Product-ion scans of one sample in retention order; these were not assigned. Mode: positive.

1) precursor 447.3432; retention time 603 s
{"peaks": [[389.185, 100], [289.091, 27], [141.146, 24], [431.184, 23], [391.153, 20], [429.167, 17], [307.185, 13], [273.164, 11], [353.246, 11], [390.236, 9], [430.130, 7], [99.137, 6], [402.225, 5], [402.998, 5]]}

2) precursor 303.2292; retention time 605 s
{"peaks": [[285.147, 100], [267.141, 25], [243.023, 13], [286.256, 10], [257.127, 10], [201.102, 10], [187.081, 6], [247.127, 5], [233.176, 4], [183.147, 4], [205.141, 3], [161.138, 3], [137.120, 3], [215.102, 3]]}

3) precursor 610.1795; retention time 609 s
{"peaks": [[355.067, 100], [285.007, 100], [221.083, 55], [299.059, 51], [149.044, 40], [239.093, 31], [281.049, 25], [400.981, 23], [418.990, 18], [344.974, 18], [167.054, 13], [225.041, 9], [268.975, 5], [415.034, 5]]}

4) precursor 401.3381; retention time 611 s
{"peaks": [[383.316, 100], [365.294, 39], [257.259, 13], [273.167, 12], [341.083, 11], [301.174, 9], [384.325, 9], [355.346, 7], [203.201, 5], [253.197, 5], [275.206, 5], [366.377, 5], [358.014, 5], [357.006, 4]]}

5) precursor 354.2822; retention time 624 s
{"peaks": [[103.064, 100], [175.077, 68], [337.212, 41], [255.177, 12], [336.295, 7], [309.304, 5], [299.129, 4]]}

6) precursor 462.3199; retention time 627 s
{"peaks": [[445.091, 100], [371.120, 62], [417.200, 21], [444.247, 10], [399.228, 6], [418.963, 5], [241.167, 4], [119.036, 4], [402.040, 4], [159.084, 4], [418.096, 4], [403.145, 4], [213.011, 3]]}

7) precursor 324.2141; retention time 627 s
{"peaks": [[282.998, 100], [180.977, 22], [264.204, 14], [301.007, 13], [207.147, 11], [306.164, 11], [253.151, 10], [306.223, 10], [266.202, 8], [114.083, 8], [106.897, 8], [164.085, 8], [207.907, 8], [232.945, 7]]}

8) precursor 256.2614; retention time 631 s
{"peaks": [[238.207, 100], [239.227, 65], [172.124, 21], [215.142, 19], [214.095, 14], [142.157, 13], [228.175, 12], [220.248, 11], [163.965, 11], [221.195, 9], [234.016, 8], [158.015, 8], [162.114, 7], [138.090, 7]]}

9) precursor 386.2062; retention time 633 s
{"peaks": [[368.264, 100], [341.022, 54], [369.264, 26], [326.984, 13], [256.207, 12], [294.165, 9], [325.970, 7], [323.214, 7], [297.242, 7], [312.117, 7], [173.118, 7], [255.200, 6], [345.007, 6], [341.820, 6]]}

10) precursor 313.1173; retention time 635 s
{"peaks": [[204.941, 100], [295.108, 51], [91.127, 25], [257.079, 23], [239.148, 21], [183.043, 17], [149.011, 17], [271.134, 16], [296.134, 12], [253.113, 12], [267.116, 11], [285.119, 10], [281.137, 6], [268.250, 6]]}

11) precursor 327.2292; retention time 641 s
{"peaks": [[309.160, 100], [250.921, 51], [291.158, 45], [267.207, 28], [213.169, 18], [285.173, 17], [281.261, 17], [310.006, 14], [253.244, 11], [163.092, 10], [199.116, 10], [175.147, 9], [161.157, 9], [227.234, 9]]}

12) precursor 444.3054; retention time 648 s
{"peaks": [[426.434, 100], [399.257, 93], [427.177, 53], [429.069, 37], [402.181, 30], [367.094, 25], [363.151, 24], [384.098, 24], [381.254, 22], [385.176, 21], [400.914, 19], [409.096, 17], [337.288, 15], [295.277, 14]]}

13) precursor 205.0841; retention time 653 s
{"peaks": [[144.996, 100], [163.084, 22], [187.144, 17], [188.120, 9], [149.045, 5], [164.015, 5], [133.091, 4], [161.066, 4]]}

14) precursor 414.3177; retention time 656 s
{"peaks": [[211.114, 100], [355.175, 93], [193.129, 64], [369.183, 51], [396.433, 50], [337.214, 31], [144.993, 30], [217.130, 28], [212.143, 19], [397.476, 18], [351.212, 16], [356.201, 16], [111.099, 14], [137.154, 13]]}

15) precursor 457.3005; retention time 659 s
{"peaks": [[399.207, 100], [439.251, 42], [425.393, 42], [412.313, 25], [440.222, 21], [397.109, 18], [413.134, 15], [325.281, 14], [345.085, 11], [424.278, 8], [413.996, 8], [448.376, 7], [411.095, 6], [400.083, 6]]}

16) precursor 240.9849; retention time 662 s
{"peaks": [[223.121, 100], [205.209, 27], [181.158, 17], [183.184, 9], [149.122, 7], [209.163, 6], [165.107, 6], [113.110, 6], [163.186, 6], [109.047, 5], [199.153, 4], [224.084, 4], [125.064, 4], [198.012, 4]]}

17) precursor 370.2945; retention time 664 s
{"peaks": [[311.156, 100], [312.168, 14], [209.257, 13], [84.998, 12], [191.154, 9], [352.186, 7], [325.266, 6], [329.076, 5], [353.172, 3], [310.304, 3], [227.153, 3]]}

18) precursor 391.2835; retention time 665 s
{"peaks": [[148.975, 100], [279.074, 96], [113.130, 40], [166.999, 17], [261.127, 16], [71.092, 14], [373.257, 7], [331.904, 4], [374.213, 4], [347.027, 3]]}

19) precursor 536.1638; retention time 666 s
{"peaks": [[299.059, 100], [281.049, 57], [149.044, 48], [415.034, 42], [344.974, 23], [167.054, 18], [359.025, 16], [221.083, 10], [223.062, 10], [341.015, 8], [239.092, 6], [225.041, 4]]}

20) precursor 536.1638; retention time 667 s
{"peaks": [[519.084, 100], [503.078, 40], [281.115, 24]]}

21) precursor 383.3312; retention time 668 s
{"peaks": [[365.234, 100], [247.235, 34], [323.074, 21], [338.930, 12], [163.146, 11], [175.146, 11], [271.220, 9], [366.295, 8], [103.084, 8], [341.198, 7], [268.929, 6], [203.100, 5], [325.147, 5], [257.096, 5]]}

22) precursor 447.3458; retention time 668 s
{"peaks": [[389.220, 100], [346.165, 39], [155.010, 24], [149.022, 21], [136.999, 21], [374.197, 18], [345.157, 14], [361.188, 10], [360.180, 8], [344.186, 6], [373.190, 6], [311.257, 5], [121.100, 4], [353.185, 4]]}

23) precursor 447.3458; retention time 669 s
{"peaks": [[389.228, 100], [289.135, 73], [431.101, 36], [141.062, 32], [307.083, 23], [430.289, 16], [429.186, 15], [387.023, 13], [311.234, 11], [431.947, 9], [390.207, 9], [402.996, 8], [403.915, 6], [391.252, 5]]}

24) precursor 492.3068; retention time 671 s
{"peaks": [[183.999, 100], [474.263, 72], [447.362, 10], [475.313, 4]]}

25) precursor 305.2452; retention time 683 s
{"peaks": [[235.071, 100], [287.148, 79], [288.156, 34], [245.096, 32], [269.208, 22], [263.020, 14], [207.162, 14], [221.069, 11], [177.108, 11], [259.172, 10], [235.747, 9], [193.148, 9], [202.997, 9], [223.213, 8]]}

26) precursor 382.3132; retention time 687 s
{"peaks": [[103.055, 100], [364.189, 84], [365.286, 62], [175.071, 54], [337.112, 49], [323.011, 19], [284.343, 16], [324.140, 14], [231.280, 12], [319.341, 12], [322.218, 10], [337.847, 7], [338.942, 7], [278.235, 6]]}

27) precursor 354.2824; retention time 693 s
{"peaks": [[103.011, 100], [175.019, 66], [337.103, 42], [255.068, 13], [335.984, 7], [309.171, 6], [199.084, 5], [299.198, 4]]}

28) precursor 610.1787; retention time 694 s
{"peaks": [[355.067, 100], [285.007, 30], [221.082, 26], [299.059, 24], [239.092, 16], [149.043, 15], [281.049, 11], [400.981, 10], [415.033, 9], [418.993, 8], [344.973, 6], [167.053, 5], [184.072, 3]]}

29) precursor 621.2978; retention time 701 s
{"peaks": [[361.236, 100], [603.105, 35], [604.152, 34], [577.332, 14], [269.157, 11], [560.409, 10], [576.650, 8], [407.262, 7], [579.407, 7], [561.106, 7], [586.522, 6], [397.142, 5], [440.258, 5], [540.006, 5]]}

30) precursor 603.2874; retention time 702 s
{"peaks": [[545.285, 100], [585.202, 66], [361.403, 49], [269.197, 46], [287.249, 40], [572.768, 14], [543.141, 12], [529.382, 12], [538.305, 10], [559.213, 10], [560.230, 9], [540.272, 8], [578.413, 8], [586.174, 7]]}

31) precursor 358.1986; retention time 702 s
{"peaks": [[91.054, 100], [299.221, 97], [149.022, 83], [316.948, 82], [216.947, 54], [274.972, 47], [234.959, 45], [214.953, 42], [312.373, 28], [258.913, 26], [155.082, 26], [116.132, 25], [95.883, 22]]}

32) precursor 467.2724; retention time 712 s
{"peaks": [[449.140, 100], [450.198, 50], [424.001, 23], [422.359, 21], [408.451, 19], [409.244, 17], [407.270, 16], [458.726, 16], [422.992, 15], [313.155, 12], [421.344, 12], [281.123, 10], [222.955, 9], [404.377, 9]]}

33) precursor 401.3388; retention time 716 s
{"peaks": [[383.258, 100], [301.051, 67], [365.284, 22], [300.079, 19], [384.186, 15], [299.173, 8], [309.166, 8], [199.120, 6], [301.906, 6], [201.038, 6], [283.142, 5], [356.245, 4], [291.172, 4], [355.376, 4]]}

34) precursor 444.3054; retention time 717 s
{"peaks": [[399.175, 100], [427.140, 77], [426.154, 34], [429.043, 22], [381.218, 22], [384.077, 21], [400.921, 13], [384.946, 11], [314.240, 9], [265.225, 8], [403.070, 7], [417.959, 6], [415.012, 6], [325.348, 6]]}

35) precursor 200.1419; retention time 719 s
{"peaks": [[182.139, 100], [158.936, 49], [140.081, 42], [159.974, 39], [156.063, 33], [154.030, 27], [158.007, 24], [142.074, 22], [172.177, 19], [157.192, 17], [183.062, 14], [141.099, 12], [164.054, 7], [85.041, 7]]}

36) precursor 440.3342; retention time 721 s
{"peaks": [[423.209, 100], [422.259, 44], [219.131, 39], [145.057, 33], [381.225, 27], [237.242, 25], [380.134, 16], [377.238, 16], [363.316, 15], [395.299, 13], [384.320, 10], [220.182, 10], [123.098, 10], [383.112, 9]]}

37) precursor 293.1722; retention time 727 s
{"peaks": [[221.151, 100], [236.173, 94], [237.056, 93], [250.216, 46], [275.123, 45], [164.068, 20], [138.059, 16], [276.212, 12], [178.087, 11], [124.100, 11], [153.169, 8], [235.201, 8], [233.135, 8], [265.148, 6]]}

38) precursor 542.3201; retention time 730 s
{"peaks": [[184.008, 100], [524.305, 84], [525.204, 12], [264.259, 5]]}

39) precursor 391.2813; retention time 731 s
{"peaks": [[279.084, 100], [148.959, 100], [113.082, 36], [261.081, 19], [167.097, 15], [373.375, 9], [374.352, 4], [346.964, 4], [331.084, 3]]}

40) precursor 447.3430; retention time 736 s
{"peaks": [[389.179, 100], [289.068, 56], [311.195, 42], [431.053, 41], [141.086, 39], [307.228, 19], [430.285, 14], [429.241, 12], [211.108, 10], [154.963, 9], [99.035, 8], [312.240, 8], [387.239, 6], [390.123, 6]]}

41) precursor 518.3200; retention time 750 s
{"peaks": [[183.996, 100], [500.275, 76], [501.317, 19]]}

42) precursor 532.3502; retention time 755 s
{"peaks": [[375.169, 100], [431.231, 61], [487.293, 16], [195.001, 7], [319.107, 5], [458.222, 3]]}

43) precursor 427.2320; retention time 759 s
{"peaks": [[269.190, 100], [287.245, 15], [129.020, 15], [409.204, 12], [382.338, 11], [286.322, 7], [111.035, 5], [367.134, 4]]}

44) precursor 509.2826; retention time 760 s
{"peaks": [[491.183, 100], [337.263, 48], [464.804, 34], [449.139, 34], [492.382, 18], [435.040, 18], [453.444, 16], [451.197, 15], [500.810, 14], [450.139, 13], [494.006, 13], [473.260, 11], [466.192, 10], [478.573, 10]]}

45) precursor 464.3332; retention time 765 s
{"peaks": [[447.069, 100], [446.277, 51], [419.279, 46], [243.128, 21], [401.378, 18], [285.208, 18], [421.065, 18], [405.211, 18], [217.137, 15], [161.076, 15], [261.295, 14], [404.175, 13], [121.105, 10], [145.020, 9]]}

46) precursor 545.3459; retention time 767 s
{"peaks": [[527.465, 100], [528.227, 62], [545.347, 44], [471.259, 43], [472.224, 43], [501.071, 32], [485.198, 29], [502.092, 28], [443.236, 28], [526.857, 23], [486.180, 18], [515.501, 17], [185.101, 16], [456.946, 15]]}

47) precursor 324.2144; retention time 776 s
{"peaks": [[259.173, 100], [282.998, 99], [264.205, 29], [241.162, 28], [180.979, 27], [283.173, 19], [277.181, 19], [319.836, 15], [101.008, 14], [231.209, 14], [99.027, 13], [244.802, 13], [119.018, 12], [269.313, 12]]}

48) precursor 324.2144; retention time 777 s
{"peaks": [[279.104, 100], [283.181, 20], [264.141, 13], [306.173, 11], [307.119, 4]]}

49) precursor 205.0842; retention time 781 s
{"peaks": [[145.004, 100], [187.102, 22], [188.176, 15], [143.053, 9], [148.999, 9], [164.036, 8], [144.059, 7], [134.068, 6], [176.984, 6], [135.039, 5], [163.018, 5], [130.066, 4], [119.038, 3]]}

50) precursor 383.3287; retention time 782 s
{"peaks": [[365.343, 100], [247.235, 44], [325.268, 33], [366.213, 32], [323.217, 23], [163.096, 17], [309.348, 15], [175.161, 15], [239.239, 14], [95.123, 11], [103.040, 11], [157.073, 10], [339.053, 9], [285.270, 9]]}

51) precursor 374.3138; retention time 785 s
{"peaks": [[315.179, 100], [314.197, 66], [84.970, 14], [212.118, 13], [313.190, 9], [319.023, 9], [213.146, 6], [211.132, 6], [316.047, 4]]}

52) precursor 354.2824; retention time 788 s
{"peaks": [[103.066, 100], [175.081, 66], [337.177, 44], [336.339, 10], [255.074, 5], [299.141, 4], [309.177, 3]]}

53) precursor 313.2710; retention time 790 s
{"peaks": [[85.006, 100], [211.097, 90], [215.138, 57], [295.194, 29], [205.012, 23], [257.180, 22], [239.183, 14], [253.179, 13], [159.052, 10], [95.129, 8], [296.210, 7], [271.245, 7], [109.122, 7], [229.115, 7]]}

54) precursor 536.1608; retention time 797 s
{"peaks": [[299.059, 100], [149.044, 58], [281.049, 48], [344.973, 35], [167.054, 20], [415.033, 15], [359.025, 13], [221.082, 9], [223.062, 7], [225.041, 7], [341.016, 6], [239.093, 5], [326.963, 5], [184.072, 5]]}

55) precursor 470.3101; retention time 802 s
{"peaks": [[452.281, 100], [184.020, 16], [411.158, 10], [104.081, 10], [185.034, 10], [186.011, 7], [407.278, 6], [450.292, 5], [105.083, 4], [453.170, 4]]}

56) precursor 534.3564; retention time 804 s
{"peaks": [[489.279, 100], [517.362, 27], [488.334, 21], [433.241, 16], [432.263, 9], [516.473, 4], [473.418, 4]]}

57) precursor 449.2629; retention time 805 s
{"peaks": [[313.234, 100], [391.253, 25], [154.954, 8], [314.206, 6], [211.054, 5]]}

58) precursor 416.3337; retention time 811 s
{"peaks": [[357.232, 100], [339.185, 69], [145.037, 42], [237.231, 41], [255.148, 20], [219.227, 17], [398.282, 15], [358.246, 9], [85.021, 7], [340.219, 7], [371.324, 6], [283.191, 5], [399.136, 5], [241.044, 4]]}

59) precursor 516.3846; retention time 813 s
{"peaks": [[471.330, 100], [359.164, 26], [457.146, 24], [472.327, 8], [458.282, 4], [277.209, 3]]}

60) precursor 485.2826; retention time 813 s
{"peaks": [[485.277, 100], [104.107, 15], [184.071, 14], [133.085, 7], [134.921, 5], [308.727, 5], [389.079, 5]]}

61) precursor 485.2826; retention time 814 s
{"peaks": [[467.240, 100], [485.276, 64], [476.959, 53], [468.314, 52], [440.253, 45], [426.183, 23], [449.477, 19], [425.103, 18], [328.995, 18], [337.265, 17], [456.034, 14], [427.266, 12], [458.377, 11], [380.411, 10]]}

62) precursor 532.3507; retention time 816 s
{"peaks": [[487.304, 100], [515.348, 39], [431.220, 27]]}

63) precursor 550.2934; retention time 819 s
{"peaks": [[490.224, 100], [532.176, 54], [491.253, 37], [533.283, 36], [507.225, 21], [322.040, 12], [498.398, 12], [476.219, 12], [221.051, 10], [505.392, 10], [492.205, 9], [477.257, 9], [473.214, 8], [495.273, 8]]}

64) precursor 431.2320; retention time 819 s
{"peaks": [[98.984, 100], [416.238, 67], [146.981, 18], [285.240, 15], [208.952, 15], [415.235, 9], [319.107, 7], [375.169, 7], [210.949, 7], [361.023, 5], [373.188, 4], [388.210, 3]]}

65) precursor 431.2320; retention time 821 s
{"peaks": [[375.114, 100], [320.853, 40], [416.217, 35], [318.859, 28], [413.260, 15], [343.073, 11], [388.192, 6], [208.833, 6], [371.188, 6], [372.202, 4], [414.290, 3], [237.081, 3], [147.055, 3], [319.939, 3]]}

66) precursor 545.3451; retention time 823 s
{"peaks": [[527.364, 100], [472.071, 86], [471.188, 60], [285.236, 47], [528.234, 44], [501.056, 42], [443.209, 41], [482.246, 30], [489.164, 27], [493.323, 24], [415.064, 21], [485.230, 16], [499.066, 16], [513.263, 13]]}

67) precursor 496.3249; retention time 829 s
{"peaks": [[184.072, 100], [185.075, 28], [186.076, 22], [104.106, 9]]}

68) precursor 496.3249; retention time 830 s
{"peaks": [[478.336, 100], [184.028, 79], [185.022, 31], [186.017, 26], [479.411, 10], [476.422, 6]]}

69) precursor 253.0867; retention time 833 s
{"peaks": [[235.119, 100], [196.200, 46], [210.874, 30], [236.130, 27], [138.058, 20], [178.126, 17], [195.127, 11], [207.211, 10], [217.208, 8], [194.092, 7], [193.173, 6], [155.842, 5], [168.986, 4], [181.136, 4]]}

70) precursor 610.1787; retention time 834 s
{"peaks": [[285.007, 100], [355.067, 86], [299.059, 46], [221.082, 45], [149.043, 39], [281.048, 28], [239.093, 28], [400.982, 24], [418.991, 17], [344.973, 16], [167.054, 12], [184.071, 7], [225.041, 6], [415.032, 6]]}

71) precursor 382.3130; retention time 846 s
{"peaks": [[103.072, 100], [365.297, 54], [364.261, 48], [175.089, 42], [284.316, 34], [323.189, 29], [337.336, 28], [322.216, 22], [339.032, 14], [324.118, 8], [247.279, 8], [351.883, 8], [269.240, 7], [270.242, 6]]}

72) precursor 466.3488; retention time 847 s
{"peaks": [[449.211, 100], [448.268, 80], [421.315, 58], [436.136, 55], [405.881, 40], [407.196, 39], [403.218, 37], [245.174, 24], [457.889, 20], [389.390, 19], [422.113, 19], [239.256, 18], [336.368, 18], [305.276, 17]]}

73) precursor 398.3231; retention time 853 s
{"peaks": [[339.234, 100], [237.162, 21], [299.107, 16], [283.159, 14], [269.086, 13], [255.116, 13], [84.995, 12], [219.223, 12], [241.053, 10], [340.248, 8], [380.225, 5], [157.075, 4], [227.067, 4], [297.252, 3]]}

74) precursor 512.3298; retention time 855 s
{"peaks": [[494.327, 100], [184.020, 51], [495.436, 22], [185.039, 4]]}

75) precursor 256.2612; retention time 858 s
{"peaks": [[238.197, 100], [239.077, 26], [212.181, 8], [138.018, 8], [140.070, 8], [112.032, 8], [100.090, 7], [185.237, 7], [210.115, 7], [158.207, 6], [152.196, 6], [109.042, 6], [144.136, 5], [195.826, 5]]}

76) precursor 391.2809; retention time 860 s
{"peaks": [[279.053, 100], [148.925, 93], [113.072, 34], [260.874, 23], [166.998, 17], [373.204, 9], [347.053, 5], [374.198, 4]]}

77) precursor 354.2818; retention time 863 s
{"peaks": [[103.044, 100], [175.066, 69], [337.240, 32], [336.411, 12], [255.127, 4], [309.248, 3]]}

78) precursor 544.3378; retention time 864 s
{"peaks": [[284.210, 100], [183.977, 99], [526.286, 91], [302.243, 12], [527.392, 9], [486.364, 4], [266.261, 3]]}

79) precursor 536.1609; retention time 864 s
{"peaks": [[299.059, 100], [281.049, 49], [149.044, 43], [415.033, 40], [344.974, 22], [167.054, 18], [359.025, 17], [223.062, 10], [221.082, 9], [341.015, 6], [239.093, 6], [326.962, 4]]}

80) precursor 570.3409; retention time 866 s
{"peaks": [[184.072, 100], [185.075, 34], [186.076, 19]]}

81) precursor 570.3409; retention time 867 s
{"peaks": [[552.302, 100], [183.965, 61], [184.945, 23], [185.942, 13], [553.338, 5], [550.322, 4]]}

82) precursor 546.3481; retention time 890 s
{"peaks": [[528.322, 100], [184.019, 71], [529.413, 37], [185.030, 31], [186.005, 19], [405.330, 6], [526.329, 4], [527.503, 4], [516.301, 4], [399.277, 3], [417.335, 3]]}

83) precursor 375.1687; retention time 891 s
{"peaks": [[319.107, 100], [375.169, 51], [263.045, 49]]}

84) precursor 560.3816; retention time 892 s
{"peaks": [[542.448, 100], [183.977, 70], [543.423, 56], [515.416, 43], [551.336, 37], [501.292, 35], [509.772, 31], [497.430, 23], [530.399, 20], [420.308, 18], [431.219, 17], [385.366, 17], [367.277, 16], [487.447, 16]]}

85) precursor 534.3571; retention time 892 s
{"peaks": [[377.175, 100], [376.173, 78], [475.239, 63], [433.237, 59], [104.106, 33], [432.234, 27], [375.169, 19], [489.299, 17], [320.109, 5], [321.114, 5], [146.980, 4], [184.071, 4]]}

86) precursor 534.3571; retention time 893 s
{"peaks": [[489.280, 100], [488.329, 19], [433.188, 19], [432.208, 8], [475.224, 7], [490.188, 3]]}

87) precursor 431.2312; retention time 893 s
{"peaks": [[98.984, 100], [416.238, 77], [375.169, 72], [319.107, 56], [208.951, 16], [415.234, 10], [263.045, 10], [210.948, 8], [373.190, 7], [388.213, 6], [361.024, 4]]}

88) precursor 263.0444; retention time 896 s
{"peaks": [[245.175, 100], [203.147, 25], [204.099, 14], [175.146, 8], [219.245, 8], [246.208, 4], [141.096, 4], [227.005, 3], [204.891, 3], [153.162, 3], [206.083, 3]]}

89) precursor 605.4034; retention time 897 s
{"peaks": [[547.281, 100], [546.380, 20], [587.251, 6], [588.308, 6], [532.347, 5], [265.321, 5], [545.311, 4]]}

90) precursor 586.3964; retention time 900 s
{"peaks": [[569.491, 100], [568.292, 36], [530.316, 27], [512.212, 19], [526.285, 14], [487.275, 14], [535.052, 9], [527.269, 8], [531.272, 8], [528.364, 7], [570.536, 7], [313.336, 7], [566.403, 7], [258.118, 6]]}

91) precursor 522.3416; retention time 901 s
{"peaks": [[184.072, 100], [185.075, 39], [186.076, 27]]}

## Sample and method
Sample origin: Mus musculus
Study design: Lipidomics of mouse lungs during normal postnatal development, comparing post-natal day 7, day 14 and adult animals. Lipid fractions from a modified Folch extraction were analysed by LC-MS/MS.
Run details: material: lung; method: LC-MS/MS lipidomics, HSS T3 column, Velos Orbitrap, positive mode; strain: C57BL/6J
Data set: Lipidomics reveals dramatic lipid compositional changes in the maturing postnatal lung
